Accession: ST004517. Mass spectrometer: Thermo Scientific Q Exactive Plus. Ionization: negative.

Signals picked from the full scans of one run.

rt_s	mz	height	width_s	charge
739	553.358	1.2e5	4	-
739	399.275	1.0e5	12	-
739	381.229	9.2e4	8	-
739	537.325	9.7e5	4	1
739	87.177	8.6e5	3	-
739	845.573	7.0e5	3	1
739	88.955	5.9e5	3	-
739	841.668	5.7e5	2	-
739	109.324	5.4e5	3	-
739	509.311	5.0e5	6	1
739	465.304	4.4e5	18	1
739	491.301	3.7e5	10	-
739	88.842	3.7e5	3	-
739	483.296	3.6e5	12	1
739	567.300	3.4e5	3	-
739	539.359	3.3e5	8	-
739	423.275	3.2e5	14	1
739	469.317	3.2e5	7	1
739	521.348	3.2e5	7	-
739	436.989	2.9e5	3	-
739	859.681	2.9e5	3	-
739	465.286	2.8e5	12	-
739	437.585	2.8e5	3	-
739	491.209	2.6e5	2	-
739	578.218	2.6e5	4	-
739	857.662	2.5e5	3	-
739	537.343	2.5e5	6	-
739	883.553	2.3e5	5	1
739	451.306	2.2e5	4	-
739	494.320	2.0e5	24	-
739	463.270	1.8e5	15	-
739	513.343	1.7e5	4	-
739	512.331	1.6e5	5	-
739	351.218	1.5e5	4	-
739	507.296	1.5e5	9	-
739	109.575	1.4e5	3	-
739	481.317	1.4e5	6	-
739	553.339	1.3e5	4	-
739	541.374	1.0e5	4	-
739	456.295	1.0e5	5	-
739	565.374	9.6e4	10	-
739	425.254	9.0e4	5	-
740	449.327	8.3e5	3	1
740	537.216	6.9e5	6	1
740	476.338	4.0e5	2	-
740	417.265	3.6e5	3	-
740	727.187	3.3e5	2	-
740	187.942	3.2e5	12	-
740	498.298	2.9e5	8	-
740	353.083	2.7e5	4	-
740	571.085	2.6e5	4	-
740	499.354	1.8e5	10	-
740	232.932	1.7e5	7	-
740	451.216	1.7e5	7	1
740	475.306	1.4e5	39	-
740	229.937	1.3e5	6	-
740	645.325	9.8e4	5	-
740	369.228	9.3e4	5	-
740	410.201	9.1e4	6	-
741	327.218	7.2e5	3	1
741	357.061	3.9e5	2	-
741	313.239	2.6e5	5	-
741	130.087	1.2e5	39	-
742	467.247	7.3e5	4	1
742	923.645	3.4e5	3	1
742	583.292	2.5e5	3	-
742	523.328	2.2e5	4	-
742	600.282	1.7e5	2	-
742	557.350	1.6e5	7	-
742	447.275	1.1e5	11	-
743	187.861	4.0e5	5	-
743	581.240	2.9e5	3	-
743	162.839	2.4e5	10	-
743	189.858	2.3e5	6	-
743	455.247	1.5e5	3	-
743	214.880	1.4e5	4	-
743	619.292	1.1e5	3	-
743	554.304	1.1e5	3	-
743	379.076	5.9e5	4	1
743	661.117	3.8e5	2	1
743	637.156	3.3e5	4	-
743	504.332	2.5e5	3	-
743	378.192	2.5e5	3	-
743	464.092	1.7e5	4	-
743	442.072	1.2e5	6	-
743	356.171	1.1e5	2	-
744	479.301	5.7e5	3	1
744	447.083	3.5e5	3	-
744	613.300	3.5e5	4	1
744	654.314	2.3e5	3	-
744	676.334	1.6e5	4	1
744	681.182	1.3e5	3	-
745	554.348	3.9e5	2	1
745	257.176	3.4e5	3	-
745	633.400	3.2e5	2	1
745	555.332	2.9e5	4	1
745	536.359	2.1e5	11	-
745	879.686	2.1e5	3	-
745	809.456	1.8e5	2	-
745	572.359	1.6e5	2	-
745	514.338	1.5e5	9	-
745	1123.445	1.0e5	2	-
746	443.088	9.3e5	3	1
746	329.067	7.1e5	3	1
746	506.084	4.6e5	3	-
746	727.188	4.6e5	3	1
746	771.236	3.6e5	2	-
746	435.275	3.4e5	3	-
746	700.152	2.6e5	2	-
746	490.353	2.3e5	2	-
746	991.384	2.2e5	2	-
746	722.173	1.8e5	2	-
746	528.105	1.8e5	2	-
746	495.279	1.8e5	7	1
746	947.356	1.8e5	3	-
746	1035.412	1.7e5	2	-
746	463.306	1.6e5	5	-
746	535.201	1.4e5	2	-
746	1079.418	1.3e5	3	-
747	520.364	3.5e5	3	1
747	815.264	2.4e5	3	-
747	523.237	1.7e5	4	1
747	549.289	9.0e4	5	-
747	305.176	7.6e5	3	1
747	465.322	5.3e5	3	1
747	567.299	4.4e5	4	1
747	351.182	3.7e5	3	-
747	402.286	2.8e5	2	-
747	583.292	2.4e5	4	1
747	191.108	2.2e5	3	-
747	504.370	1.4e5	2	-
747	524.351	1.3e5	4	-
748	417.095	9.7e5	3	1
748	611.380	4.1e5	3	1
748	258.916	1.4e5	11	-
748	480.091	1.1e5	3	-
748	233.103	1.0e5	3	-
749	311.223	8.9e5	3	1
749	215.165	3.7e5	3	-
749	513.326	2.6e5	3	-
749	287.223	2.4e5	3	1
749	531.333	2.1e5	5	1
749	485.327	2.1e5	2	-
749	538.352	1.4e5	4	-
749	487.237	1.1e5	2	-
749	521.218	9.8e4	6	1
750	481.317	9.7e5	3	1
750	554.348	5.9e5	3	1
750	101.981	3.7e5	10	-
750	387.254	1.9e5	3	-
750	481.263	1.3e5	4	-
751	395.244	2.6e5	4	-
751	462.322	1.8e5	2	-
751	565.337	1.0e5	5	1
751	381.227	9.9e4	3	-
751	457.257	9.6e5	3	1
751	779.569	8.2e5	2	-
751	362.291	6.6e5	3	-
751	474.286	4.9e5	4	1
751	535.200	3.6e5	4	-
751	327.088	3.4e5	3	-
751	535.328	2.0e5	6	1
751	781.578	1.7e5	2	-
751	525.244	1.1e5	3	-
752	465.232	1.1e5	6	-
752	333.207	9.1e4	3	-
752	540.337	9.1e4	3	-
753	447.312	6.4e5	4	1
753	315.254	2.9e5	3	-
753	421.091	1.8e5	3	-
753	329.176	1.6e5	3	-
753	124.002	1.5e5	10	-
753	155.874	1.3e5	6	-
754	479.247	6.8e5	4	1
754	504.332	1.2e5	4	1
754	645.364	4.0e5	3	1
754	447.083	2.1e5	4	-
754	533.310	1.8e5	4	1
754	550.339	1.2e5	3	-
754	691.369	1.1e5	3	-
755	443.088	9.6e5	5	1
755	507.101	6.9e5	3	1
755	481.353	6.9e5	3	1
755	721.365	4.9e5	3	1
755	805.583	4.0e5	2	-
755	476.301	3.6e5	3	1
755	407.328	3.2e5	3	1
755	511.096	3.2e5	3	-
755	506.084	3.1e5	5	-
755	499.310	2.8e5	4	1
755	570.096	2.6e5	3	-
755	415.318	2.2e5	3	1
755	528.105	2.1e5	5	-
755	550.107	1.2e5	3	-
755	446.237	1.1e5	3	-
755	605.313	1.0e5	4	-
755	433.090	9.2e4	3	-
756	132.868	4.6e5	15	-
756	425.118	4.5e5	3	-
756	353.103	4.2e5	4	1
